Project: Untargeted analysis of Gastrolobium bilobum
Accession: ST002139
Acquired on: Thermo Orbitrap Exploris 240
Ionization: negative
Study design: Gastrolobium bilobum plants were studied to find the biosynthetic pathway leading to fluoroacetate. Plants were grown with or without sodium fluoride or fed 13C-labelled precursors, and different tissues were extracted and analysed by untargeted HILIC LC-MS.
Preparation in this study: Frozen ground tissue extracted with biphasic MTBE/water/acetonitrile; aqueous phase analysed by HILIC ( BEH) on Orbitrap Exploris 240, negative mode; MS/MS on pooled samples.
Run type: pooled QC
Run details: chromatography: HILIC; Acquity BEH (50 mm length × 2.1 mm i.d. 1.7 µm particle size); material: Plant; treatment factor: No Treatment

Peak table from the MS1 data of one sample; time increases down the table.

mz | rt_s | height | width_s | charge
93.008 | 2 | 4.6e5 | 3 | -
194.989 | 2 | 5.0e4 | 3 | -
203.075 | 2 | 1.7e5 | 2 | -
202.095 | 2 | 8.7e4 | 1 | -
129.976 | 3 | 1.3e5 | 3 | -
202.063 | 3 | 8.5e4 | 1 | -
227.054 | 3 | 5.6e4 | 4 | -
383.190 | 3 | 6.5e4 | 6 | -
93.008 | 4 | 4.8e5 | 1 | -
119.947 | 4 | 7.9e4 | 6 | -
215.877 | 4 | 5.1e4 | 5 | -
93.008 | 5 | 4.2e5 | 1 | -
93.008 | 6 | 4.1e5 | 1 | -
197.808 | 8 | 1.4e5 | 1 | -
199.805 | 8 | 5.4e4 | 1 | -
226.978 | 8 | 7.4e4 | 1 | -
91.000 | 9 | 3.0e5 | 2 | -
386.841 | 9 | 1.7e5 | 1 | -
207.837 | 9 | 1.5e5 | 1 | -
326.903 | 9 | 1.4e5 | 1 | -
91.009 | 9 | 1.2e5 | 3 | -
136.910 | 9 | 7.6e4 | 1 | -
209.834 | 9 | 5.0e4 | 1 | -
205.840 | 9 | 1.5e5 | 1 | -
174.926 | 9 | 1.1e5 | 1 | -
201.957 | 9 | 7.9e4 | 1 | -
248.887 | 9 | 7.7e4 | 1 | -
325.862 | 9 | 7.5e4 | 1 | -
342.877 | 9 | 6.2e4 | 1 | -
340.837 | 9 | 5.1e4 | 2 | -
129.936 | 9 | 4.4e5 | 1 | -
335.891 | 9 | 3.3e5 | 1 | 1
248.960 | 9 | 1.7e5 | 1 | -
98.949 | 9 | 6.7e4 | 1 | -
316.948 | 9 | 5.4e4 | 1 | -
171.932 | 9 | 5.3e4 | 1 | -
275.880 | 9 | 5.1e4 | 2 | -
543.442 | 9 | 2.9e5 | 1 | 1
180.973 | 9 | 1.6e5 | 1 | -
172.958 | 9 | 1.5e5 | 1 | -
218.963 | 9 | 1.5e5 | 1 | -
113.989 | 9 | 1.1e5 | 4 | -
58.606 | 9 | 9.9e4 | 1 | -
65.265 | 9 | 9.8e4 | 1 | -
264.934 | 9 | 7.2e4 | 1 | -
385.874 | 9 | 5.8e4 | 1 | -
145.950 | 9 | 5.2e4 | 1 | -
586.374 | 9 | 2.5e5 | 1 | -
285.909 | 9 | 1.9e5 | 3 | -
223.909 | 9 | 1.4e5 | 2 | -
461.116 | 9 | 1.4e5 | 1 | 1
619.372 | 9 | 1.0e5 | 1 | 1
681.296 | 9 | 9.5e4 | 1 | -
102.932 | 9 | 9.0e4 | 3 | -
237.077 | 9 | 9.0e4 | 1 | -
331.933 | 9 | 6.4e4 | 2 | -
147.927 | 9 | 6.3e4 | 1 | -
563.432 | 9 | 5.9e4 | 1 | -
281.950 | 9 | 5.7e4 | 2 | -
147.947 | 9 | 5.4e4 | 2 | -
225.897 | 9 | 5.3e4 | 1 | -
129.976 | 9 | 5.0e5 | 1 | -
117.019 | 9 | 3.2e5 | 3 | -
339.233 | 9 | 2.5e5 | 1 | -
489.395 | 9 | 2.4e5 | 1 | 1
553.289 | 9 | 2.2e5 | 1 | 1
177.903 | 9 | 1.3e5 | 2 | -
601.361 | 9 | 1.1e5 | 1 | -
602.367 | 9 | 1.0e5 | 1 | -
367.906 | 9 | 8.2e4 | 1 | -
241.049 | 9 | 8.0e4 | 1 | -
157.931 | 9 | 6.8e4 | 4 | -
145.051 | 9 | 6.0e4 | 2 | -
558.416 | 9 | 5.1e4 | 1 | -
250.145 | 9 | 5.9e5 | 1 | 1
220.147 | 9 | 4.2e5 | 1 | -
547.315 | 9 | 2.9e5 | 1 | 1
191.056 | 9 | 2.8e5 | 1 | -
273.891 | 9 | 2.4e5 | 1 | -
171.947 | 9 | 1.9e5 | 2 | -
98.939 | 9 | 1.5e5 | 3 | -
306.110 | 9 | 1.0e5 | 1 | -
146.922 | 9 | 9.7e4 | 3 | -
401.211 | 9 | 7.6e4 | 0 | -
635.367 | 9 | 7.3e4 | 1 | -
103.004 | 9 | 7.1e4 | 1 | -
525.294 | 9 | 7.1e4 | 1 | -
315.938 | 9 | 6.6e4 | 1 | -
236.953 | 9 | 6.0e4 | 3 | -
353.215 | 9 | 5.8e4 | 1 | -
491.374 | 9 | 5.8e4 | 1 | -
383.881 | 9 | 5.3e4 | 1 | -
145.942 | 9 | 5.1e4 | 3 | -
299.919 | 10 | 4.9e5 | 2 | 1
148.054 | 10 | 1.9e5 | 1 | -
148.050 | 10 | 1.2e5 | 1 | -
521.355 | 10 | 1.1e5 | 1 | -
523.279 | 10 | 1.1e5 | 1 | 1
599.381 | 10 | 1.1e5 | 1 | -
630.387 | 10 | 9.6e4 | 1 | -
313.097 | 10 | 7.6e4 | 1 | -
315.893 | 10 | 7.3e4 | 2 | -
219.950 | 10 | 7.3e4 | 1 | -
191.020 | 10 | 6.5e4 | 4 | -
231.916 | 10 | 5.8e4 | 1 | -
503.374 | 10 | 4.9e4 | 1 | -
489.278 | 10 | 5.9e5 | 1 | 1
495.369 | 10 | 2.9e5 | 1 | 1
277.908 | 10 | 2.2e5 | 1 | -
346.177 | 10 | 2.1e5 | 1 | -
564.344 | 10 | 1.8e5 | 1 | 1
540.271 | 10 | 1.7e5 | 1 | -
63.044 | 10 | 1.3e5 | 1 | -
115.921 | 10 | 1.3e5 | 2 | -
432.333 | 10 | 1.2e5 | 1 | -
264.161 | 10 | 9.1e4 | 1 | -
363.200 | 10 | 9.0e4 | 1 | -
144.992 | 10 | 7.1e4 | 4 | -
290.197 | 10 | 7.0e4 | 1 | -
509.299 | 10 | 6.8e4 | 1 | -
561.294 | 10 | 5.2e4 | 1 | -
580.339 | 10 | 4.4e5 | 1 | 1
80.975 | 10 | 3.5e5 | 1 | -
195.139 | 10 | 2.8e5 | 1 | -
412.192 | 10 | 2.7e5 | 1 | 1
596.334 | 10 | 2.1e5 | 1 | 1
528.088 | 10 | 1.9e5 | 1 | 1
283.264 | 10 | 1.9e5 | 1 | -
189.932 | 10 | 1.9e5 | 2 | -
556.458 | 10 | 1.8e5 | 1 | -
277.184 | 10 | 1.6e5 | 2 | 1
372.304 | 10 | 1.2e5 | 1 | -
78.919 | 10 | 1.1e5 | 1 | -
338.161 | 10 | 1.1e5 | 1 | -
353.200 | 10 | 8.9e4 | 1 | -
511.328 | 10 | 8.7e4 | 1 | -
335.129 | 10 | 7.8e4 | 1 | -
270.207 | 10 | 6.9e4 | 1 | -
177.096 | 10 | 6.9e4 | 1 | -
305.151 | 10 | 6.8e4 | 1 | -
285.117 | 10 | 6.7e4 | 3 | -
145.931 | 10 | 6.1e4 | 1 | -
395.190 | 10 | 5.9e4 | 1 | -
221.155 | 10 | 5.5e4 | 1 | -
369.209 | 10 | 5.4e4 | 1 | -
185.947 | 10 | 5.1e4 | 3 | -
311.169 | 10 | 5.8e5 | 1 | 1
325.184 | 10 | 4.4e5 | 1 | 1
297.153 | 10 | 3.2e5 | 1 | 1
101.934 | 10 | 3.0e5 | 4 | -
395.244 | 10 | 2.7e5 | 1 | 1
379.195 | 10 | 2.0e5 | 1 | -
60.780 | 10 | 1.7e5 | 1 | -
503.066 | 10 | 1.7e5 | 1 | -
393.196 | 10 | 1.6e5 | 1 | -
80.917 | 10 | 1.5e5 | 1 | -
265.148 | 10 | 1.4e5 | 1 | -
289.181 | 10 | 1.4e5 | 1 | -
194.082 | 10 | 1.3e5 | 1 | -
384.163 | 10 | 1.3e5 | 1 | -
477.254 | 10 | 1.3e5 | 1 | -
294.135 | 10 | 1.2e5 | 1 | -
339.200 | 10 | 1.1e5 | 2 | -
303.160 | 10 | 1.1e5 | 1 | -
501.069 | 10 | 1.0e5 | 1 | -
99.926 | 10 | 9.3e4 | 4 | -
540.983 | 10 | 8.4e4 | 1 | -
329.178 | 10 | 8.4e4 | 1 | -
225.150 | 10 | 8.1e4 | 2 | -
278.140 | 10 | 7.8e4 | 1 | -
437.256 | 10 | 7.8e4 | 1 | -
330.171 | 10 | 7.7e4 | 1 | -
199.007 | 10 | 7.4e4 | 2 | -
61.002 | 10 | 7.1e4 | 1 | -
369.301 | 10 | 6.9e4 | 2 | -
329.118 | 10 | 6.4e4 | 1 | -
168.989 | 10 | 6.4e4 | 2 | -
261.098 | 10 | 6.3e4 | 1 | -
251.096 | 10 | 6.0e4 | 1 | -
536.987 | 10 | 5.4e5 | 1 | 1
410.291 | 10 | 4.1e5 | 1 | 1
297.244 | 10 | 3.8e5 | 1 | -
534.989 | 10 | 2.8e5 | 1 | -
364.286 | 10 | 1.6e5 | 1 | -
537.294 | 10 | 1.5e5 | 1 | -
63.993 | 10 | 1.5e5 | 2 | -
82.972 | 10 | 1.5e5 | 1 | -
400.262 | 10 | 1.4e5 | 1 | -
142.929 | 10 | 1.4e5 | 3 | -
171.066 | 10 | 1.4e5 | 2 | -
396.312 | 10 | 1.3e5 | 1 | -
355.158 | 10 | 1.2e5 | 1 | -
216.088 | 10 | 1.2e5 | 2 | -
263.165 | 10 | 1.2e5 | 1 | -
317.139 | 10 | 1.1e5 | 1 | -
317.212 | 10 | 1.0e5 | 1 | -
195.906 | 10 | 9.0e4 | 2 | -
305.216 | 10 | 8.7e4 | 2 | -
336.120 | 10 | 8.4e4 | 1 | -
442.354 | 10 | 8.2e4 | 1 | -
88.004 | 10 | 7.5e4 | 3 | -
405.228 | 10 | 6.7e4 | 1 | -
163.986 | 10 | 5.6e4 | 1 | -
353.270 | 10 | 5.1e4 | 1 | -
359.171 | 10 | 5.0e4 | 1 | -
398.328 | 10 | 5.1e5 | 1 | -
443.313 | 10 | 4.8e5 | 1 | 1
397.307 | 10 | 4.2e5 | 1 | 1
395.292 | 10 | 3.6e5 | 1 | 1
377.197 | 10 | 2.7e5 | 1 | -
355.176 | 10 | 2.4e5 | 1 | -
564.006 | 10 | 2.1e5 | 1 | 1
683.262 | 10 | 1.8e5 | 1 | 1
235.073 | 10 | 1.6e5 | 1 | -
341.197 | 10 | 1.4e5 | 1 | -
271.082 | 10 | 1.3e5 | 1 | -
57.976 | 10 | 1.2e5 | 3 | -
280.119 | 10 | 1.2e5 | 1 | -
562.008 | 10 | 1.1e5 | 1 | -
337.214 | 10 | 1.0e5 | 1 | -
165.019 | 10 | 1.0e5 | 2 | -
311.187 | 10 | 9.5e4 | 2 | -
62.985 | 10 | 9.5e4 | 2 | -
239.903 | 10 | 9.0e4 | 3 | -
419.204 | 10 | 9.0e4 | 1 | -
187.098 | 10 | 8.6e4 | 3 | -
325.239 | 10 | 8.6e4 | 1 | -
118.924 | 10 | 7.9e4 | 2 | -
366.301 | 10 | 7.6e4 | 1 | -
272.187 | 10 | 7.5e4 | 1 | -
441.298 | 10 | 7.4e4 | 1 | -
393.277 | 10 | 6.7e4 | 1 | -
298.120 | 10 | 6.0e4 | 1 | -
273.098 | 10 | 5.8e4 | 1 | -
395.208 | 10 | 5.7e4 | 1 | -
425.254 | 10 | 5.6e4 | 1 | -
301.181 | 10 | 5.2e4 | 1 | -
460.303 | 11 | 4.4e5 | 1 | 1
433.284 | 11 | 2.7e5 | 1 | -
413.302 | 11 | 2.2e5 | 1 | 1
308.150 | 11 | 2.0e5 | 1 | -
195.103 | 11 | 1.4e5 | 1 | -
280.156 | 11 | 1.3e5 | 1 | -
323.223 | 11 | 1.2e5 | 1 | -
435.281 | 11 | 1.1e5 | 1 | -
136.863 | 11 | 1.0e5 | 4 | -
117.929 | 11 | 1.0e5 | 2 | -
382.297 | 11 | 8.9e4 | 1 | -
397.205 | 11 | 8.0e4 | 1 | -
295.192 | 11 | 7.5e4 | 2 | -
155.071 | 11 | 6.5e4 | 2 | -
444.334 | 11 | 6.2e4 | 1 | -
283.119 | 11 | 6.1e4 | 1 | -
423.203 | 11 | 6.0e4 | 1 | -
179.046 | 11 | 5.9e4 | 1 | -
399.251 | 11 | 5.4e4 | 1 | -
427.282 | 11 | 3.3e5 | 1 | 1
325.166 | 11 | 2.1e5 | 1 | -
297.207 | 11 | 1.7e5 | 1 | -
439.307 | 11 | 1.7e5 | 1 | -
152.035 | 11 | 1.4e5 | 1 | -
376.263 | 11 | 1.0e5 | 1 | -
422.286 | 11 | 9.6e4 | 2 | -
458.288 | 11 | 9.3e4 | 1 | -
387.287 | 11 | 7.4e4 | 1 | -
317.176 | 11 | 7.3e4 | 2 | -
399.183 | 11 | 7.2e4 | 1 | -
101.024 | 11 | 6.7e4 | 3 | -
232.098 | 11 | 6.5e4 | 1 | -
415.282 | 11 | 6.4e4 | 1 | -
485.348 | 11 | 6.1e4 | 1 | -
411.348 | 11 | 3.3e5 | 1 | 1
403.281 | 11 | 2.7e5 | 1 | -
384.215 | 11 | 2.7e5 | 1 | 1
165.031 | 11 | 2.4e5 | 1 | -
281.139 | 11 | 2.2e5 | 1 | -
353.161 | 11 | 1.8e5 | 1 | -
385.235 | 11 | 1.5e5 | 1 | -
444.297 | 11 | 1.4e5 | 1 | -
220.098 | 11 | 1.4e5 | 1 | -
395.175 | 11 | 1.2e5 | 1 | -
230.028 | 11 | 9.0e4 | 1 | -
313.275 | 11 | 7.8e4 | 1 | -
469.317 | 11 | 7.4e4 | 1 | -
439.380 | 11 | 7.2e4 | 1 | -
275.165 | 11 | 5.7e4 | 2 | -
455.301 | 11 | 5.1e4 | 1 | -
429.297 | 11 | 6.1e5 | 1 | 1
501.269 | 11 | 6.0e5 | 1 | 1
295.155 | 11 | 5.9e5 | 1 | 1
473.283 | 11 | 5.6e5 | 1 | 1
138.020 | 11 | 5.5e5 | 1 | -
385.296 | 11 | 5.1e5 | 1 | -
311.150 | 11 | 3.7e5 | 1 | 1
238.072 | 11 | 3.7e5 | 1 | -
421.142 | 11 | 3.5e5 | 1 | 1
309.207 | 11 | 2.2e5 | 1 | -
341.161 | 11 | 1.8e5 | 1 | -
455.264 | 11 | 1.1e5 | 1 | -
327.181 | 11 | 1.0e5 | 1 | -
491.240 | 11 | 9.5e4 | 1 | -
249.942 | 11 | 9.2e4 | 3 | -
210.077 | 11 | 8.5e4 | 1 | -
197.020 | 11 | 7.0e4 | 1 | -
371.244 | 11 | 6.9e4 | 1 | -
307.155 | 11 | 6.6e4 | 1 | -
327.145 | 11 | 6.3e4 | 1 | -
371.171 | 11 | 5.7e4 | 2 | -
336.859 | 11 | 5.1e4 | 1 | -
311.223 | 11 | 4.8e5 | 1 | 1
283.191 | 11 | 3.3e5 | 1 | -
425.327 | 11 | 2.5e5 | 1 | 1
400.271 | 11 | 1.9e5 | 1 | -
325.202 | 11 | 1.9e5 | 1 | -
394.219 | 11 | 1.8e5 | 1 | -
399.323 | 11 | 1.7e5 | 2 | -
417.261 | 11 | 1.6e5 | 1 | -
453.358 | 11 | 1.6e5 | 1 | 1
377.230 | 11 | 1.4e5 | 1 | -
376.188 | 11 | 1.3e5 | 1 | -
401.230 | 11 | 1.3e5 | 1 | -
281.176 | 11 | 1.2e5 | 1 | -
380.281 | 11 | 1.2e5 | 1 | -
442.281 | 11 | 1.2e5 | 1 | -
341.176 | 11 | 1.2e5 | 1 | -
313.166 | 11 | 1.1e5 | 2 | -
518.259 | 11 | 1.1e5 | 1 | -
335.224 | 11 | 1.0e5 | 1 | -
188.942 | 11 | 9.3e4 | 4 | -
333.208 | 11 | 9.1e4 | 1 | -
371.153 | 11 | 8.9e4 | 1 | -
311.114 | 11 | 8.9e4 | 1 | -
405.205 | 11 | 8.8e4 | 1 | -
495.296 | 11 | 8.5e4 | 1 | -
341.233 | 11 | 7.8e4 | 3 | -
357.229 | 11 | 7.8e4 | 1 | -
426.286 | 11 | 7.4e4 | 2 | -
343.249 | 11 | 7.4e4 | 1 | -
231.947 | 11 | 7.0e4 | 2 | -
251.165 | 11 | 6.7e4 | 1 | -
355.285 | 11 | 6.5e4 | 1 | -
357.155 | 11 | 6.0e4 | 1 | -
411.311 | 11 | 5.8e4 | 1 | -
186.934 | 11 | 5.8e4 | 4 | -
297.135 | 11 | 5.6e4 | 1 | -
267.953 | 11 | 5.1e4 | 3 | -
285.171 | 11 | 5.1e4 | 1 | -
240.161 | 11 | 5.3e5 | 1 | 1
430.227 | 11 | 5.2e5 | 1 | 1
329.085 | 11 | 4.7e5 | 1 | 1
309.171 | 11 | 4.0e5 | 1 | -
403.208 | 11 | 2.5e5 | 1 | -
255.160 | 11 | 2.2e5 | 1 | -
121.030 | 11 | 2.2e5 | 1 | -
179.010 | 11 | 1.7e5 | 1 | -
499.172 | 11 | 1.5e5 | 1 | -
422.304 | 11 | 1.4e5 | 1 | -
321.139 | 11 | 1.3e5 | 1 | -
455.374 | 11 | 1.2e5 | 1 | -
401.266 | 11 | 1.2e5 | 1 | -
384.276 | 11 | 1.0e5 | 1 | -
267.160 | 11 | 1.0e5 | 1 | -
297.171 | 11 | 9.8e4 | 2 | -
323.150 | 11 | 9.2e4 | 2 | -
434.215 | 11 | 8.7e4 | 1 | -
283.155 | 11 | 8.6e4 | 2 | -
605.358 | 11 | 7.4e4 | 1 | -
369.265 | 11 | 5.9e4 | 1 | -
349.867 | 11 | 5.9e4 | 4 | -
417.225 | 11 | 5.8e4 | 1 | -
303.145 | 11 | 5.8e4 | 2 | -
182.046 | 11 | 5.2e4 | 1 | -
194.989 | 11 | 5.1e4 | 2 | -
320.183 | 11 | 5.9e5 | 1 | 1
337.173 | 11 | 5.7e5 | 1 | -
433.328 | 11 | 5.6e5 | 1 | 1
274.177 | 11 | 4.8e5 | 1 | -
416.338 | 11 | 4.6e5 | 1 | 1
209.155 | 11 | 4.3e5 | 1 | -
299.150 | 11 | 3.9e5 | 1 | 1
476.298 | 11 | 3.7e5 | 1 | 1
449.324 | 11 | 3.5e5 | 1 | 1
418.220 | 11 | 3.1e5 | 1 | 1
420.289 | 11 | 2.9e5 | 2 | 1
200.104 | 11 | 2.5e5 | 1 | -
241.145 | 11 | 2.2e5 | 2 | 1
310.154 | 11 | 1.8e5 | 1 | -
406.310 | 11 | 1.6e5 | 1 | -
254.140 | 11 | 1.4e5 | 1 | -
258.916 | 11 | 1.3e5 | 2 | -
203.104 | 11 | 1.1e5 | 0 | -
449.279 | 11 | 9.0e4 | 2 | -
316.140 | 11 | 7.9e4 | 1 | -
355.249 | 11 | 7.8e4 | 2 | -
199.061 | 11 | 7.6e4 | 1 | -
245.067 | 11 | 7.1e4 | 1 | -
492.293 | 11 | 7.0e4 | 1 | -
165.056 | 12 | 5.1e5 | 1 | -
99.020 | 12 | 2.8e5 | 1 | -
436.284 | 12 | 2.6e5 | 1 | 1
